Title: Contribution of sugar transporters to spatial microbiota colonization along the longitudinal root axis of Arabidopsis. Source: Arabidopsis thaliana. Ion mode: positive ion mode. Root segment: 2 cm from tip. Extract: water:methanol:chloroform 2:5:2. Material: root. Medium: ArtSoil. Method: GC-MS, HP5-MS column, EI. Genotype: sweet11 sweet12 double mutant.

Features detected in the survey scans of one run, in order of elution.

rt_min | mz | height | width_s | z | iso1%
5.21 | 223.0 | 1.6e3 | 2 | 1 | 26
5.21 | 92.0 | 2.1e3 | 2 | - | -
5.23 | 117.0 | 8.5e3 | 2 | - | -
5.23 | 173.0 | 3.3e3 | 1 | 1 | 20
5.24 | 105.0 | 4.5e3 | 2 | - | -
5.29 | 205.0 | 1.8e3 | 1 | - | -
5.29 | 204.1 | 6.1e3 | 1 | - | -
5.29 | 189.0 | 3.1e3 | 1 | - | -
5.29 | 129.0 | 2.2e3 | 3 | - | -
5.29 | 206.0 | 1.9e3 | 1 | - | -
5.30 | 160.0 | 3.5e3 | 1 | - | -
5.30 | 100.0 | 1.3e4 | 1 | - | -
5.30 | 112.0 | 8.5e3 | 1 | - | -
5.30 | 97.0 | 8.2e3 | 1 | - | -
5.30 | 61.0 | 7.3e3 | 2 | - | -
5.30 | 105.0 | 7.0e3 | 1 | - | -
5.30 | 116.1 | 6.8e3 | 1 | - | -
5.30 | 198.0 | 6.8e3 | 1 | - | -
5.30 | 92.0 | 5.3e3 | 1 | - | -
5.30 | 62.0 | 4.3e3 | 1 | - | -
5.30 | 228.1 | 3.7e3 | 1 | - | -
5.30 | 102.0 | 3.0e3 | 2 | - | -
5.30 | 186.9 | 1.7e3 | 2 | - | -
5.31 | 65.0 | 1.5e3 | 3 | - | -
5.32 | 220.0 | 4.0e3 | 1 | - | -
5.34 | 114.0 | 1.5e3 | 4 | - | -
5.34 | 177.1 | 1.1e4 | 1 | 1 | 13
5.34 | 104.0 | 1.1e4 | 2 | - | -
5.34 | 123.0 | 9.5e3 | 1 | - | -
5.34 | 216.0 | 9.3e3 | 1 | - | -
5.34 | 125.0 | 8.9e3 | 1 | - | -
5.34 | 156.0 | 8.2e3 | 1 | - | -
5.34 | 137.0 | 7.3e3 | 1 | 1 | 14
5.34 | 96.0 | 6.0e3 | 2 | - | -
5.34 | 87.0 | 5.6e3 | 2 | - | -
5.34 | 231.0 | 4.0e3 | 1 | - | -
5.34 | 124.0 | 3.8e3 | 1 | - | -
5.34 | 181.0 | 2.8e3 | 1 | - | -
5.34 | 111.0 | 2.2e3 | 2 | - | -
5.34 | 121.0 | 2.1e3 | 1 | - | -
